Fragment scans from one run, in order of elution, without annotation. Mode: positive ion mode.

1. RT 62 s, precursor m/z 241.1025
| m/z | rel. int. |
|---|---|
| 162.9737 | 100 |
| 180.9830 | 43 |
| 163.9755 | 16 |
| 134.9774 | 12 |
| 164.9689 | 11 |
| 150.9839 | 10 |
| 134.9589 | 9 |
| 101.9992 | 9 |
| 220.1109 | 8 |
| 199.0016 | 8 |
| 165.0865 | 8 |
| 131.1107 | 8 |
| 186.9661 | 7 |
| 133.0680 | 7 |
| 162.9310 | 7 |
| 156.8881 | 7 |
| 181.0158 | 7 |
| 181.9941 | 6 |
| 222.0989 | 6 |
| 139.9715 | 6 |
| 84.0097 | 6 |
| 185.0938 | 6 |
| 163.0173 | 6 |
| 204.9670 | 6 |

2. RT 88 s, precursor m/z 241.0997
| m/z | rel. int. |
|---|---|
| 162.9732 | 100 |
| 180.9820 | 15 |
| 197.1187 | 10 |
| 181.1246 | 7 |
| 131.0824 | 6 |
| 118.9816 | 6 |
| 128.0546 | 6 |
| 154.9916 | 6 |
| 97.9926 | 6 |
| 135.9559 | 6 |
| 167.9790 | 6 |
| 163.0952 | 5 |
| 179.1780 | 5 |
| 182.9742 | 5 |
| 174.0015 | 5 |
| 154.0123 | 5 |
| 228.1098 | 5 |

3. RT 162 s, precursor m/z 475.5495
| m/z | rel. int. |
|---|---|
| 401.2461 | 100 |
| 340.0153 | 64 |
| 326.1744 | 59 |
| 459.2349 | 56 |
| 459.2989 | 56 |
| 202.9903 | 55 |
| 323.2204 | 55 |
| 473.2218 | 54 |
| 299.1111 | 53 |
| 413.9359 | 51 |
| 225.1110 | 48 |
| 243.0487 | 48 |
| 312.8745 | 48 |
| 358.0031 | 48 |
| 365.0923 | 48 |
| 280.0661 | 47 |
| 299.8720 | 47 |
| 321.0707 | 47 |
| 403.1892 | 47 |
| 286.9904 | 46 |
| 397.9451 | 46 |
| 341.2270 | 45 |
| 132.9424 | 44 |
| 151.0091 | 44 |
| 185.0432 | 44 |
| 327.0302 | 44 |
| 415.1576 | 44 |
| 289.1313 | 43 |
| 332.9791 | 41 |
| 359.2201 | 40 |
| 439.0063 | 40 |

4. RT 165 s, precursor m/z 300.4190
| m/z | rel. int. |
|---|---|
| 257.2460 | 100 |
| 140.1409 | 61 |
| 283.1725 | 34 |
| 240.9888 | 30 |
| 233.1300 | 29 |
| 180.0757 | 28 |
| 284.1747 | 27 |
| 172.0353 | 26 |
| 155.0552 | 25 |
| 225.1114 | 25 |
| 217.0353 | 25 |
| 147.0165 | 24 |
| 155.0304 | 24 |
| 258.0715 | 24 |
| 263.7305 | 24 |
| 240.2433 | 23 |
| 258.2523 | 23 |
| 285.0054 | 23 |
| 101.0075 | 23 |
| 171.1205 | 23 |
| 181.0573 | 22 |
| 266.1464 | 22 |
| 192.0502 | 21 |
| 263.1203 | 21 |
| 139.1355 | 21 |
| 171.0217 | 21 |
| 105.0686 | 20 |
| 223.0976 | 20 |
| 238.9620 | 20 |
| 247.0627 | 20 |
| 259.1177 | 20 |
| 154.1275 | 20 |
| 183.0621 | 20 |
| 209.1477 | 20 |
| 222.0081 | 19 |
| 239.0541 | 19 |

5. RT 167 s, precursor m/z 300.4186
| m/z | rel. int. |
|---|---|
| 257.2465 | 100 |
| 275.2589 | 68 |
| 240.9829 | 41 |
| 225.1106 | 41 |
| 281.1747 | 41 |
| 241.1106 | 31 |
| 227.0961 | 29 |
| 297.2921 | 26 |
| 242.9959 | 25 |
| 283.0709 | 25 |
| 123.0849 | 25 |
| 220.9245 | 25 |
| 257.1169 | 25 |
| 297.9735 | 25 |
| 177.0874 | 24 |
| 220.2095 | 24 |
| 228.9208 | 24 |
| 258.0525 | 24 |
| 261.2391 | 24 |
| 130.0610 | 23 |
| 154.0881 | 23 |
| 180.9926 | 23 |
| 221.0813 | 23 |
| 108.0900 | 23 |
| 213.0472 | 23 |
| 213.0763 | 23 |
| 215.9669 | 23 |
| 268.9190 | 23 |
| 222.9756 | 22 |
| 226.0640 | 22 |
| 244.0947 | 22 |
| 155.0677 | 21 |
| 140.9839 | 21 |
| 182.0971 | 21 |
| 264.2415 | 21 |
| 297.1428 | 21 |

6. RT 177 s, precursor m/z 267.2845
| m/z | rel. int. |
|---|---|
| 265.1425 | 100 |
| 161.0568 | 67 |
| 259.0935 | 65 |
| 105.0373 | 56 |
| 263.1238 | 56 |
| 191.1519 | 53 |
| 193.1186 | 49 |
| 221.1122 | 47 |
| 157.0736 | 40 |
| 155.0368 | 37 |
| 205.0795 | 37 |
| 98.0771 | 36 |
| 160.0409 | 36 |
| 197.1247 | 36 |
| 95.0857 | 35 |
| 100.9969 | 35 |
| 186.9413 | 35 |
| 187.0338 | 34 |
| 200.1333 | 34 |
| 203.1112 | 34 |
| 237.1524 | 34 |
| 111.1176 | 33 |
| 214.9607 | 33 |
| 137.0607 | 33 |
| 174.9454 | 33 |
| 217.0983 | 33 |
| 233.1625 | 32 |
| 161.0972 | 31 |
| 205.1206 | 31 |
| 251.0874 | 31 |
| 155.1060 | 31 |
| 172.0837 | 30 |
| 179.1385 | 30 |
| 227.1238 | 30 |
| 162.9738 | 29 |
| 177.1629 | 29 |

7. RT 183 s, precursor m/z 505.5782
| m/z | rel. int. |
|---|---|
| 137.0579 | 100 |
| 237.1086 | 64 |
| 503.4659 | 61 |
| 291.1718 | 60 |
| 179.0687 | 58 |
| 373.1229 | 56 |
| 391.1283 | 55 |
| 267.1670 | 51 |
| 273.1642 | 51 |
| 131.0508 | 49 |
| 370.8322 | 49 |
| 442.9207 | 48 |
| 439.1770 | 47 |
| 307.9221 | 46 |
| 461.2491 | 46 |
| 135.0460 | 44 |
| 259.0574 | 44 |
| 266.1176 | 44 |
| 460.9244 | 44 |
| 257.0535 | 43 |
| 99.0466 | 42 |
| 359.1372 | 42 |
| 503.1925 | 42 |
| 165.1213 | 41 |
| 464.0949 | 41 |
| 115.9545 | 40 |
| 197.0235 | 40 |
| 210.0211 | 40 |
| 263.1239 | 39 |
| 261.1462 | 38 |
| 401.9995 | 38 |
| 485.0446 | 38 |
| 401.1264 | 37 |
| 130.1640 | 36 |
| 503.3328 | 33 |

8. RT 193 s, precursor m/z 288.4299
| m/z | rel. int. |
|---|---|
| 230.9543 | 100 |
| 273.2146 | 98 |
| 286.1923 | 82 |
| 245.1715 | 75 |
| 102.1011 | 72 |
| 105.9543 | 69 |
| 111.9806 | 69 |
| 142.1373 | 67 |
| 183.0680 | 67 |
| 197.0176 | 65 |
| 124.1118 | 63 |
| 176.1228 | 63 |
| 201.0785 | 63 |
| 103.9589 | 60 |
| 198.2062 | 60 |
| 175.1367 | 59 |
| 286.3269 | 59 |
| 224.0853 | 58 |
| 248.9679 | 58 |
| 120.9626 | 55 |
| 227.1310 | 55 |
| 184.0869 | 54 |
| 145.0649 | 53 |
| 145.1203 | 53 |
| 160.1282 | 53 |
| 209.1452 | 53 |
| 247.0879 | 53 |
| 271.2174 | 53 |
| 144.9763 | 49 |
| 205.0710 | 49 |
| 269.0234 | 49 |
| 195.1010 | 48 |
| 199.0755 | 48 |
| 143.0805 | 47 |
| 187.0709 | 47 |
| 202.0791 | 47 |

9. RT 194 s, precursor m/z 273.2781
| m/z | rel. int. |
|---|---|
| 248.1189 | 100 |
| 251.1041 | 81 |
| 194.9483 | 72 |
| 197.0460 | 71 |
| 271.1919 | 69 |
| 189.0589 | 64 |
| 271.2798 | 64 |
| 184.0735 | 61 |
| 141.1050 | 59 |
| 142.1231 | 59 |
| 237.1605 | 59 |
| 266.1012 | 59 |
| 203.0277 | 58 |
| 177.0906 | 56 |
| 211.0775 | 56 |
| 212.1339 | 55 |
| 249.0025 | 55 |
| 145.1249 | 54 |
| 195.1359 | 54 |
| 242.0973 | 54 |
| 145.0746 | 52 |
| 211.0977 | 52 |
| 271.1412 | 52 |
| 161.0990 | 51 |
| 217.0856 | 51 |
| 233.1547 | 51 |
| 234.0304 | 51 |
| 163.0442 | 49 |
| 199.1121 | 49 |
| 86.0418 | 48 |
| 174.1351 | 48 |
| 149.0749 | 47 |
| 149.0967 | 47 |
| 132.9937 | 46 |
| 194.9844 | 46 |
| 215.0852 | 45 |

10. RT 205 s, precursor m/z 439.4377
| m/z | rel. int. |
|---|---|
| 393.1870 | 100 |
| 237.0713 | 56 |
| 237.1473 | 35 |
| 421.2126 | 27 |
| 343.1433 | 25 |
| 394.1928 | 25 |
| 354.1285 | 23 |
| 291.0897 | 21 |
| 418.1787 | 21 |
| 236.0795 | 20 |
| 109.0600 | 19 |
| 253.1126 | 19 |
| 333.1639 | 19 |
| 334.8110 | 19 |
| 337.1194 | 19 |
| 314.2059 | 19 |
| 363.2184 | 19 |
| 391.1752 | 18 |
| 416.2606 | 18 |
| 163.0789 | 18 |
| 233.0568 | 18 |
| 161.0931 | 17 |
| 262.0915 | 17 |
| 263.1587 | 17 |
| 267.0817 | 17 |
| 321.1648 | 17 |
| 249.1512 | 16 |
| 195.1031 | 16 |
| 206.9293 | 16 |
| 335.1897 | 16 |
| 369.1595 | 16 |
| 396.2123 | 16 |
| 144.0904 | 16 |
| 195.0698 | 16 |
| 241.1133 | 16 |
| 251.1697 | 16 |

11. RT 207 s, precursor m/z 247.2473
| m/z | rel. int. |
|---|---|
| 185.1151 | 100 |
| 138.0508 | 80 |
| 245.1210 | 77 |
| 204.0601 | 63 |
| 152.0080 | 60 |
| 162.9696 | 59 |
| 149.0983 | 55 |
| 245.0862 | 55 |
| 141.0544 | 54 |
| 139.1141 | 52 |
| 155.9754 | 52 |
| 171.0422 | 52 |
| 126.0199 | 51 |
| 121.1023 | 49 |
| 183.0618 | 49 |
| 143.0795 | 45 |
| 145.1047 | 45 |
| 121.0623 | 43 |
| 187.0374 | 43 |
| 187.0728 | 43 |
| 221.0512 | 43 |
| 232.0767 | 42 |
| 205.0756 | 37 |

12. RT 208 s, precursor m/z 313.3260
| m/z | rel. int. |
|---|---|
| 233.1134 | 100 |
| 223.0971 | 59 |
| 311.1979 | 59 |
| 183.0377 | 57 |
| 271.0763 | 57 |
| 277.0475 | 57 |
| 156.9859 | 53 |
| 212.0897 | 52 |
| 201.1237 | 49 |
| 207.1411 | 49 |
| 112.1251 | 48 |
| 134.9548 | 48 |
| 155.1021 | 48 |
| 161.1007 | 48 |
| 235.1268 | 48 |
| 247.1300 | 48 |
| 247.8668 | 48 |
| 135.1143 | 46 |
| 230.9568 | 46 |
| 209.1418 | 43 |
| 186.0539 | 41 |
| 159.0919 | 40 |
| 217.9799 | 40 |
| 271.2564 | 40 |

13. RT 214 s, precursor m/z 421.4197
| m/z | rel. int. |
|---|---|
| 343.1633 | 100 |
| 247.0971 | 82 |
| 333.2369 | 80 |
| 321.1660 | 67 |
| 185.0946 | 66 |
| 127.1034 | 62 |
| 175.1361 | 61 |
| 418.2320 | 61 |
| 205.9090 | 60 |
| 237.1533 | 59 |
| 249.9701 | 59 |
| 276.0916 | 58 |
| 351.2549 | 58 |
| 159.1121 | 57 |
| 211.0943 | 56 |
| 223.0861 | 56 |
| 140.1487 | 55 |
| 419.7592 | 54 |
| 123.0804 | 52 |
| 288.9433 | 51 |
| 163.0763 | 49 |
| 190.0674 | 49 |
| 205.1332 | 49 |
| 419.2107 | 49 |
| 347.1891 | 48 |
| 355.1442 | 48 |
| 195.0977 | 47 |
| 203.1094 | 47 |
| 289.1786 | 47 |
| 361.2063 | 47 |
| 371.2154 | 47 |
| 390.2279 | 47 |
| 201.1266 | 46 |
| 286.8894 | 46 |
| 317.1684 | 46 |
| 351.2034 | 46 |

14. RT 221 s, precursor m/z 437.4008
| m/z | rel. int. |
|---|---|
| 393.1848 | 100 |
| 237.1427 | 75 |
| 377.9302 | 75 |
| 352.1134 | 74 |
| 435.8976 | 66 |
| 337.1765 | 64 |
| 350.8340 | 64 |
| 355.9129 | 63 |
| 158.9614 | 61 |
| 267.1597 | 61 |
| 325.1587 | 61 |
| 359.2200 | 60 |
| 153.0154 | 59 |
| 167.9651 | 59 |
| 147.0405 | 57 |
| 321.1667 | 57 |
| 435.2238 | 57 |
| 161.0577 | 55 |
| 318.1539 | 54 |
| 358.0932 | 53 |
| 234.9559 | 52 |
| 140.9883 | 51 |
| 288.9168 | 51 |
| 279.1292 | 49 |
| 320.1514 | 49 |
| 434.2833 | 49 |
| 435.2765 | 49 |
| 396.1688 | 48 |
| 137.0569 | 47 |
| 201.0841 | 47 |
| 333.1585 | 47 |
| 279.0911 | 46 |
| 383.0996 | 46 |
| 130.0835 | 45 |
| 143.1391 | 45 |
| 279.1576 | 45 |

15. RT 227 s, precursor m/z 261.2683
| m/z | rel. int. |
|---|---|
| 219.1025 | 100 |
| 86.0354 | 48 |
| 166.1345 | 45 |
| 203.0697 | 45 |
| 245.0716 | 44 |
| 220.0825 | 42 |
| 221.0486 | 42 |
| 243.0761 | 42 |
| 259.1390 | 42 |
| 147.0768 | 41 |
| 168.9595 | 41 |
| 195.0228 | 40 |
| 179.9595 | 39 |
| 203.0953 | 39 |
| 241.0796 | 39 |
| 87.8757 | 38 |
| 239.1681 | 38 |
| 243.1320 | 37 |
| 257.0498 | 37 |
| 162.9724 | 36 |
| 198.0434 | 35 |
| 219.1331 | 35 |
| 171.1310 | 35 |
| 173.0519 | 35 |
| 174.9914 | 35 |
| 181.9037 | 35 |
| 145.0978 | 33 |
| 233.1482 | 33 |
| 140.1040 | 31 |
| 165.1461 | 31 |
| 191.1249 | 31 |
| 249.1467 | 31 |
| 250.0393 | 31 |

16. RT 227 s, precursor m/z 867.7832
| m/z | rel. int. |
|---|---|
| 453.1677 | 100 |
| 454.1701 | 25 |
| 455.1697 | 17 |
| 437.1865 | 16 |
| 588.0928 | 10 |
| 765.3720 | 8 |
| 453.2559 | 8 |
| 456.1678 | 8 |
| 756.2953 | 8 |
| 454.2493 | 8 |
| 474.9461 | 8 |
| 335.1610 | 7 |
| 453.0738 | 7 |
| 738.3745 | 7 |
| 172.0327 | 7 |
| 543.8513 | 7 |
| 361.1912 | 7 |
| 415.2347 | 7 |
| 816.6825 | 7 |
| 328.9183 | 7 |
| 643.1896 | 6 |
| 673.0764 | 6 |

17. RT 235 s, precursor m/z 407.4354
| m/z | rel. int. |
|---|---|
| 237.1467 | 100 |
| 361.1960 | 77 |
| 345.2475 | 52 |
| 205.0843 | 45 |
| 319.1840 | 44 |
| 238.1176 | 43 |
| 405.2241 | 41 |
| 249.1645 | 33 |
| 153.0987 | 32 |
| 145.1020 | 32 |
| 165.0534 | 31 |
| 320.1565 | 31 |
| 345.1657 | 31 |
| 115.0401 | 29 |
| 247.1330 | 29 |
| 276.1714 | 29 |
| 210.1205 | 28 |
| 271.0034 | 28 |
| 362.2078 | 27 |
| 208.1454 | 27 |
| 335.1815 | 27 |
| 263.1747 | 26 |
| 177.0522 | 26 |
| 285.1453 | 26 |
| 228.1227 | 25 |
| 137.0588 | 24 |
| 221.0507 | 24 |
| 254.9987 | 24 |
| 293.1529 | 24 |
| 300.0880 | 24 |
| 336.1839 | 24 |
| 360.2413 | 24 |
| 327.1535 | 23 |
| 347.1851 | 23 |
| 391.2449 | 23 |
| 236.9539 | 23 |

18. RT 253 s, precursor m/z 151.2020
| m/z | rel. int. |
|---|---|
| 135.1039 | 100 |
| 120.0809 | 32 |
| 134.0902 | 26 |
| 107.0861 | 18 |
| 105.0719 | 18 |
| 136.1047 | 18 |
| 135.0533 | 16 |
| 141.9813 | 15 |
| 121.0243 | 14 |

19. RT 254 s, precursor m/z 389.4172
| m/z | rel. int. |
|---|---|
| 387.2154 | 100 |
| 331.1902 | 90 |
| 347.1731 | 87 |
| 323.1285 | 81 |
| 373.2367 | 79 |
| 149.0275 | 65 |
| 340.2806 | 65 |
| 133.0630 | 62 |
| 219.9037 | 60 |
| 189.0278 | 56 |
| 215.1081 | 55 |
| 288.1860 | 55 |
| 195.0962 | 54 |
| 137.0653 | 52 |
| 195.1407 | 52 |
| 129.0684 | 51 |
| 357.2028 | 51 |
| 304.7020 | 49 |
| 368.0340 | 49 |
| 105.9076 | 48 |
| 199.1100 | 48 |
| 213.1268 | 48 |
| 274.9138 | 48 |
| 125.0161 | 47 |
| 296.1742 | 47 |
| 176.1103 | 46 |
| 269.1583 | 46 |
| 297.1988 | 46 |
| 303.2105 | 46 |
| 387.0910 | 46 |
| 167.0319 | 45 |
| 197.0742 | 45 |
| 209.1230 | 45 |
| 254.1628 | 45 |
| 329.2152 | 45 |
| 201.0969 | 44 |

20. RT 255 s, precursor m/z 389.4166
| m/z | rel. int. |
|---|---|
| 149.0215 | 100 |
| 331.2056 | 55 |
| 285.1862 | 40 |
| 387.2115 | 39 |
| 373.2376 | 36 |
| 310.2035 | 35 |
| 221.1447 | 35 |
| 177.0913 | 32 |
| 243.1395 | 32 |
| 121.0222 | 31 |
| 233.0888 | 31 |
| 151.0765 | 30 |
| 195.0769 | 30 |
| 193.1090 | 30 |
| 207.1084 | 29 |
| 142.0786 | 27 |
| 250.9759 | 27 |
| 327.1610 | 27 |
| 199.0792 | 27 |
| 282.8879 | 27 |
| 307.1136 | 27 |
| 336.8653 | 27 |
| 253.0003 | 26 |
| 261.1856 | 26 |
| 163.1262 | 26 |
| 309.1672 | 26 |
| 365.1430 | 26 |
| 152.0072 | 25 |
| 230.9070 | 25 |
| 303.1968 | 25 |
| 315.1957 | 25 |
| 326.9416 | 25 |
| 367.1760 | 25 |
| 309.0308 | 25 |
| 371.1783 | 25 |
| 220.9406 | 24 |

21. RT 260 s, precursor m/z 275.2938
| m/z | rel. int. |
|---|---|
| 273.1472 | 100 |
| 213.2547 | 73 |
| 170.1188 | 55 |
| 253.2092 | 52 |
| 234.9412 | 51 |
| 169.0152 | 47 |
| 199.1270 | 47 |
| 256.1716 | 47 |
| 111.9812 | 46 |
| 273.2244 | 46 |
| 151.0961 | 45 |
| 195.9393 | 45 |
| 273.1126 | 45 |
| 156.9501 | 42 |
| 153.9660 | 41 |
| 233.1096 | 41 |
| 232.0967 | 40 |
| 255.1218 | 40 |

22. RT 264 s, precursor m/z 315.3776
| m/z | rel. int. |
|---|---|
| 313.2062 | 100 |
| 125.0586 | 84 |
| 313.1462 | 80 |
| 249.1923 | 78 |
| 205.1976 | 74 |
| 220.7575 | 69 |
| 234.1138 | 66 |
| 192.1841 | 65 |
| 239.2005 | 65 |
| 263.0768 | 64 |
| 263.2446 | 64 |
| 256.9016 | 62 |
| 192.9765 | 59 |
| 212.8949 | 59 |
| 249.1487 | 59 |
| 294.9946 | 59 |
| 277.1057 | 58 |
| 277.2184 | 58 |
| 296.3014 | 58 |
| 163.1467 | 57 |
| 199.1075 | 57 |
| 255.1602 | 57 |
| 224.1194 | 55 |
| 253.1398 | 55 |
| 311.2525 | 55 |
| 109.1072 | 54 |
| 135.1136 | 54 |
| 286.2781 | 54 |
| 127.0757 | 53 |
| 147.0808 | 53 |
| 157.0973 | 53 |
| 147.1145 | 51 |
| 156.1437 | 51 |
| 167.1016 | 51 |
| 107.0801 | 50 |
| 237.1464 | 50 |

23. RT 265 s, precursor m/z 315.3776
| m/z | rel. int. |
|---|---|
| 313.2098 | 100 |
| 149.0589 | 78 |
| 283.2080 | 65 |
| 273.1067 | 64 |
| 162.9742 | 61 |
| 187.1131 | 59 |
| 214.9204 | 59 |
| 101.0011 | 55 |
| 313.1745 | 55 |
| 281.2447 | 54 |
| 161.0976 | 53 |
| 309.9696 | 53 |
| 297.1740 | 51 |
| 312.0080 | 51 |
| 227.9694 | 49 |
| 250.9135 | 49 |
| 253.9956 | 49 |
| 273.2053 | 49 |
| 158.1066 | 48 |
| 201.1342 | 46 |
| 252.9060 | 46 |
| 263.1255 | 43 |
| 275.1259 | 43 |
| 277.9911 | 43 |
| 295.1762 | 42 |
| 237.1436 | 39 |

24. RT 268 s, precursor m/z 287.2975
| m/z | rel. int. |
|---|---|
| 247.1353 | 100 |
| 173.1089 | 94 |
| 220.9474 | 90 |
| 133.9971 | 80 |
| 194.9833 | 80 |
| 148.1206 | 76 |
| 227.1615 | 76 |
| 205.1611 | 72 |
| 214.0990 | 70 |
| 101.9532 | 69 |
| 155.9354 | 69 |
| 200.1454 | 68 |
| 144.1033 | 66 |
| 264.9533 | 66 |
| 244.1001 | 63 |
| 285.1815 | 63 |
| 125.0923 | 62 |
| 224.9190 | 62 |
| 272.2070 | 62 |
| 116.1033 | 61 |
| 233.9380 | 61 |
| 245.1075 | 61 |
| 146.1181 | 59 |
| 185.1194 | 58 |
| 267.1950 | 55 |
| 284.9341 | 55 |
| 211.0966 | 52 |
| 285.1255 | 52 |
| 229.1518 | 51 |
| 285.2791 | 48 |

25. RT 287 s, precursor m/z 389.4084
| m/z | rel. int. |
|---|---|
| 149.0199 | 100 |
| 109.0991 | 99 |
| 141.0753 | 70 |
| 158.1047 | 70 |
| 328.1947 | 70 |
| 387.2131 | 69 |
| 173.0963 | 62 |
| 254.2829 | 59 |
| 307.1902 | 57 |
| 309.2300 | 57 |
| 331.1822 | 56 |
| 271.1690 | 54 |
| 357.2147 | 54 |
| 154.0755 | 53 |
| 311.1562 | 52 |
| 183.1214 | 51 |
| 223.0680 | 51 |
| 285.1776 | 51 |
| 167.0354 | 49 |
| 295.1696 | 49 |
| 131.0472 | 47 |
| 143.0843 | 47 |
| 213.1461 | 47 |
| 265.1403 | 47 |
| 301.1838 | 47 |
| 316.2456 | 47 |
| 347.2343 | 47 |
| 177.1403 | 46 |
| 196.0857 | 46 |
| 311.9403 | 46 |
| 387.2604 | 46 |
| 168.0890 | 45 |
| 293.1721 | 45 |
| 370.2404 | 45 |
| 371.2172 | 45 |
| 151.0725 | 44 |

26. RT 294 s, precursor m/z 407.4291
| m/z | rel. int. |
|---|---|
| 237.1456 | 100 |
| 361.1992 | 39 |
| 332.1949 | 26 |
| 205.0832 | 26 |
| 389.2320 | 15 |
| 238.1517 | 14 |
| 305.1718 | 14 |
| 362.2041 | 14 |
| 289.1889 | 12 |
| 333.1976 | 11 |
| 247.1647 | 10 |
| 206.0828 | 9 |
| 331.1823 | 9 |
| 265.1417 | 8 |
| 320.1899 | 8 |
| 405.2133 | 8 |
| 147.0384 | 7 |
| 344.2994 | 7 |
| 248.1775 | 7 |
| 349.2126 | 7 |
| 158.9584 | 7 |
| 363.2022 | 7 |
| 292.8953 | 7 |
| 165.0662 | 7 |
| 109.0672 | 6 |
| 307.1669 | 6 |
| 348.0493 | 6 |
| 137.0534 | 6 |
| 189.0917 | 6 |
| 262.1883 | 6 |
| 287.1490 | 6 |
| 207.1300 | 6 |
| 327.1682 | 6 |
| 215.1380 | 6 |
| 389.0662 | 6 |
| 174.0420 | 6 |

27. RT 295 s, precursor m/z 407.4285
| m/z | rel. int. |
|---|---|
| 237.1456 | 100 |
| 305.1727 | 39 |
| 332.1967 | 28 |
| 205.0835 | 28 |
| 361.1960 | 24 |
| 319.1866 | 21 |
| 331.1866 | 17 |
| 389.2299 | 13 |
| 306.1753 | 13 |
| 265.1370 | 12 |
| 303.1946 | 12 |
| 362.2035 | 11 |
| 215.1428 | 9 |
| 238.1507 | 9 |
| 319.1582 | 9 |
| 405.2085 | 8 |
| 261.1826 | 7 |
| 320.1928 | 7 |
| 147.0433 | 7 |
| 152.1451 | 6 |
| 350.2093 | 6 |
| 360.8501 | 5 |
| 307.1790 | 5 |
| 350.9096 | 5 |
| 223.1268 | 5 |
| 224.1444 | 5 |
| 169.0133 | 5 |
| 307.2243 | 5 |
| 317.1606 | 5 |
| 275.1570 | 5 |
| 323.1172 | 5 |
| 189.0864 | 4 |
| 267.1633 | 4 |
| 292.1707 | 4 |
| 379.2012 | 4 |
| 318.1724 | 4 |

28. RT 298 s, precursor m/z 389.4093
| m/z | rel. int. |
|---|---|
| 347.1870 | 100 |
| 303.1940 | 65 |
| 387.2004 | 58 |
| 155.1142 | 52 |
| 231.1142 | 51 |
| 351.2229 | 51 |
| 332.1925 | 50 |
| 243.1369 | 47 |
| 199.0776 | 46 |
| 205.0875 | 45 |
| 200.0838 | 44 |
| 249.1405 | 43 |
| 371.2228 | 43 |
| 109.0636 | 42 |
| 373.2277 | 42 |
| 135.0052 | 42 |
| 265.1413 | 42 |
| 281.1762 | 41 |
| 375.2407 | 41 |
| 346.1666 | 40 |
| 349.2123 | 40 |
| 109.0989 | 39 |
| 134.0729 | 39 |
| 315.1950 | 39 |
| 365.1313 | 39 |
| 147.0835 | 38 |
| 157.1003 | 38 |
| 172.0871 | 38 |
| 314.9901 | 37 |
| 349.0934 | 37 |
| 186.1080 | 36 |
| 249.9167 | 36 |
| 149.0202 | 35 |
| 174.0343 | 35 |
| 305.1773 | 35 |
| 308.9041 | 35 |

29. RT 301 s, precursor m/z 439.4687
| m/z | rel. int. |
|---|---|
| 249.1432 | 100 |
| 294.1796 | 93 |
| 293.1717 | 89 |
| 324.1880 | 55 |
| 437.2380 | 26 |
| 325.1942 | 25 |
| 221.1106 | 22 |
| 215.0729 | 21 |
| 211.9738 | 20 |
| 377.3053 | 20 |
| 323.1828 | 20 |
| 264.1671 | 19 |
| 363.1743 | 19 |
| 250.1476 | 19 |
| 165.1149 | 18 |
| 238.1937 | 18 |
| 287.6855 | 17 |
| 294.2181 | 17 |
| 295.1826 | 16 |
| 137.0238 | 16 |
| 292.1603 | 16 |
| 355.0288 | 16 |
| 423.3347 | 16 |
| 158.0143 | 15 |
| 278.1750 | 15 |
| 406.1682 | 15 |
| 387.0246 | 14 |
| 171.1357 | 14 |
| 355.8878 | 14 |
| 437.0342 | 14 |
| 192.1050 | 14 |
| 302.2060 | 14 |
| 328.2048 | 14 |
| 326.1973 | 12 |

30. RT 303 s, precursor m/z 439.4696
| m/z | rel. int. |
|---|---|
| 324.1894 | 100 |
| 293.1707 | 84 |
| 249.1452 | 75 |
| 325.1958 | 50 |
| 295.1873 | 44 |
| 294.1796 | 25 |
| 437.2361 | 17 |
| 430.1985 | 15 |
| 247.0096 | 13 |
| 135.0029 | 12 |
| 249.1122 | 12 |
| 149.0930 | 12 |
| 389.1882 | 12 |
| 400.2517 | 12 |
| 217.0791 | 11 |
| 193.1240 | 10 |
| 209.1475 | 10 |
| 195.1253 | 10 |
| 251.1591 | 10 |
| 269.9969 | 10 |
| 323.2386 | 10 |
| 292.1671 | 10 |
| 169.0858 | 9 |
| 251.1196 | 9 |
| 265.9616 | 9 |
| 329.9264 | 9 |
| 423.2447 | 9 |
| 228.9838 | 9 |
| 310.2413 | 9 |
| 367.2215 | 9 |
| 301.1935 | 9 |
| 371.1666 | 9 |
| 296.1906 | 9 |
| 300.9139 | 9 |
| 397.1967 | 9 |
| 436.3026 | 9 |

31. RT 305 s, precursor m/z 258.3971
| m/z | rel. int. |
|---|---|
| 256.2578 | 100 |
| 187.1675 | 71 |
| 168.0727 | 66 |
| 241.1468 | 65 |
| 191.0801 | 64 |
| 132.1078 | 61 |
| 156.0866 | 59 |
| 243.1313 | 59 |
| 114.9244 | 57 |
| 165.0378 | 57 |
| 197.1055 | 57 |
| 171.0286 | 56 |
| 215.1949 | 56 |
| 256.1632 | 56 |
| 204.9416 | 55 |
| 209.0290 | 55 |
| 225.1100 | 55 |
| 105.0697 | 52 |
| 138.1062 | 52 |
| 155.0079 | 51 |
| 221.0775 | 51 |
| 233.0655 | 51 |
| 256.2975 | 50 |
| 135.0117 | 47 |
| 143.0360 | 47 |
| 232.9349 | 46 |
| 119.0104 | 45 |
| 199.9904 | 45 |
| 242.1520 | 44 |

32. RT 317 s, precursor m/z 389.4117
| m/z | rel. int. |
|---|---|
| 345.2024 | 100 |
| 387.2202 | 65 |
| 131.0871 | 53 |
| 346.2071 | 47 |
| 206.0902 | 45 |
| 373.2272 | 44 |
| 383.0791 | 44 |
| 299.1130 | 43 |
| 237.1677 | 40 |
| 209.1346 | 39 |
| 149.0192 | 36 |
| 264.1783 | 36 |
| 149.0896 | 35 |
| 189.0879 | 34 |
| 197.1664 | 34 |
| 250.7303 | 34 |
| 387.2742 | 34 |
| 249.1828 | 33 |
| 177.0910 | 32 |
| 300.1600 | 32 |
| 166.0919 | 31 |
| 290.1828 | 31 |
| 187.0825 | 30 |
| 293.1757 | 30 |
| 370.2103 | 30 |
| 131.8901 | 30 |
| 167.0394 | 30 |
| 313.1757 | 30 |
| 169.1028 | 29 |
| 315.2388 | 29 |
| 331.2278 | 29 |
| 346.0718 | 29 |
| 238.1430 | 28 |
| 287.2047 | 28 |
| 133.0649 | 28 |
| 264.1556 | 28 |

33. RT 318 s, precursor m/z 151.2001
| m/z | rel. int. |
|---|---|
| 135.1046 | 100 |
| 120.0786 | 19 |
| 134.0934 | 17 |
| 103.0519 | 14 |
| 108.0802 | 13 |
| 136.1048 | 12 |
| 149.0896 | 11 |
| 123.9634 | 9 |
| 134.9373 | 9 |

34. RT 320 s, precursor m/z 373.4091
| m/z | rel. int. |
|---|---|
| 371.1602 | 100 |
| 155.0142 | 78 |
| 291.1906 | 76 |
| 285.0310 | 73 |
| 123.1166 | 61 |
| 207.0684 | 61 |
| 237.1802 | 61 |
| 294.2063 | 59 |
| 269.1036 | 58 |
| 233.1560 | 56 |
| 345.1844 | 56 |
| 281.1980 | 55 |
| 173.1369 | 54 |
| 105.0653 | 53 |
| 149.0922 | 53 |
| 293.1289 | 53 |
| 315.1967 | 52 |
| 295.2207 | 51 |
| 303.1874 | 49 |
| 313.1725 | 48 |
| 371.2191 | 48 |
| 157.0670 | 47 |
| 156.1408 | 46 |
| 175.1059 | 46 |
| 215.1447 | 46 |
| 227.1017 | 46 |
| 295.9938 | 46 |
| 312.2156 | 46 |
| 371.3063 | 46 |
| 203.0882 | 45 |
| 212.1407 | 45 |
| 248.9005 | 45 |
| 266.9441 | 45 |
| 293.2061 | 45 |
| 301.1849 | 45 |
| 333.2047 | 45 |

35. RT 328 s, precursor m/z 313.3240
| m/z | rel. int. |
|---|---|
| 311.2558 | 100 |
| 277.0869 | 73 |
| 172.1326 | 72 |
| 186.9216 | 72 |
| 155.0832 | 70 |
| 193.1279 | 68 |
| 270.1483 | 68 |
| 181.1165 | 67 |
| 207.1022 | 63 |
| 264.9124 | 59 |
| 158.9597 | 56 |
| 237.1459 | 54 |
| 311.1575 | 53 |
| 255.0581 | 50 |
| 271.1324 | 50 |
| 139.0704 | 49 |
| 207.0507 | 49 |
| 273.0599 | 49 |
| 214.9165 | 45 |
| 251.1523 | 45 |
| 251.1996 | 45 |
| 257.1813 | 40 |

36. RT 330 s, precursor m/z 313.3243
| m/z | rel. int. |
|---|---|
| 271.1263 | 100 |
| 163.1103 | 55 |
| 173.0029 | 52 |
| 256.1076 | 51 |
| 271.1760 | 51 |
| 134.1017 | 48 |
| 158.9647 | 47 |
| 232.0932 | 47 |
| 237.1430 | 45 |
| 274.1326 | 45 |
| 114.9835 | 43 |
| 276.9629 | 43 |
| 105.0670 | 41 |
| 192.9398 | 41 |
| 249.9995 | 41 |
| 109.0232 | 40 |
| 183.0467 | 40 |
| 193.0946 | 40 |
| 292.9339 | 40 |
| 294.9362 | 39 |
| 147.1185 | 38 |
| 286.7997 | 38 |
| 274.0272 | 37 |
| 164.1410 | 36 |
| 223.1666 | 35 |
| 311.1903 | 29 |

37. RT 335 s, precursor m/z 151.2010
| m/z | rel. int. |
|---|---|
| 135.1044 | 100 |
| 134.0963 | 65 |
| 136.1068 | 30 |
| 120.0836 | 23 |
| 89.0253 | 22 |
| 106.0629 | 21 |
| 148.1076 | 20 |
| 111.0898 | 16 |
| 121.0787 | 16 |
| 122.0900 | 16 |

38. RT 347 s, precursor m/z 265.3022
| m/z | rel. int. |
|---|---|
| 189.1280 | 100 |
| 210.0552 | 48 |
| 155.0430 | 44 |
| 212.0843 | 40 |
| 203.0671 | 39 |
| 175.9377 | 37 |
| 172.7930 | 36 |
| 222.1032 | 33 |
| 202.0591 | 32 |
| 263.1205 | 32 |
| 101.9335 | 31 |
| 161.0960 | 30 |
| 246.9723 | 30 |
| 182.0838 | 28 |
| 135.1146 | 27 |
| 263.1505 | 27 |
| 241.9550 | 26 |

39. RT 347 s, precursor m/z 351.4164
| m/z | rel. int. |
|---|---|
| 291.1960 | 100 |
| 273.1823 | 39 |
| 113.0581 | 22 |
| 157.0869 | 22 |
| 292.2041 | 19 |
| 161.0928 | 14 |
| 309.2062 | 14 |
| 293.2034 | 13 |
| 333.2422 | 13 |
| 255.1698 | 11 |
| 107.0830 | 11 |
| 307.1938 | 11 |
| 271.1816 | 10 |
| 203.0388 | 10 |
| 263.9603 | 10 |
| 223.1867 | 10 |
| 253.1828 | 9 |
| 95.0535 | 9 |
| 210.1331 | 9 |
| 261.1781 | 9 |
| 133.1009 | 9 |
| 155.1148 | 9 |
| 177.1219 | 9 |
| 111.0786 | 9 |
| 147.0818 | 9 |
| 105.0667 | 8 |
| 195.1022 | 8 |
| 205.1933 | 8 |
| 233.1545 | 8 |
| 246.1819 | 8 |
| 349.1868 | 8 |
| 179.1093 | 8 |
| 237.1634 | 8 |
| 167.1042 | 8 |
| 213.1112 | 8 |
| 217.1235 | 8 |

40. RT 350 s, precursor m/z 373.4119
| m/z | rel. int. |
|---|---|
| 371.1612 | 100 |
| 371.2610 | 95 |
| 355.2226 | 94 |
| 172.1212 | 83 |
| 203.1120 | 81 |
| 277.1634 | 81 |
| 313.2403 | 80 |
| 129.0915 | 78 |
| 306.9900 | 77 |
| 186.1326 | 73 |
| 231.1291 | 73 |
| 316.1343 | 73 |
| 209.1273 | 70 |
| 215.1428 | 70 |
| 227.9161 | 70 |
| 109.0662 | 69 |
| 314.1671 | 69 |
| 131.0747 | 67 |
| 173.1014 | 67 |
| 295.1751 | 66 |
| 332.0101 | 66 |
| 332.1746 | 66 |
| 371.2251 | 66 |
| 147.0477 | 64 |
| 229.1492 | 64 |
| 263.1619 | 64 |
| 193.1516 | 62 |
| 219.0916 | 62 |
| 305.9764 | 62 |
| 310.3070 | 62 |
| 197.1286 | 61 |
| 227.1418 | 61 |
| 341.2451 | 61 |
| 315.1943 | 59 |
| 337.2326 | 59 |
| 220.1501 | 58 |

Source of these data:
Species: Cyanobacteria
Acquired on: maXis
Preparation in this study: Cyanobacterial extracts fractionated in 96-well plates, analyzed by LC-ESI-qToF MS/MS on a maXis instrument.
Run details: method: LC-ESI-qToF MS/MS, maXis
Project: Cyanobacteria
MassIVE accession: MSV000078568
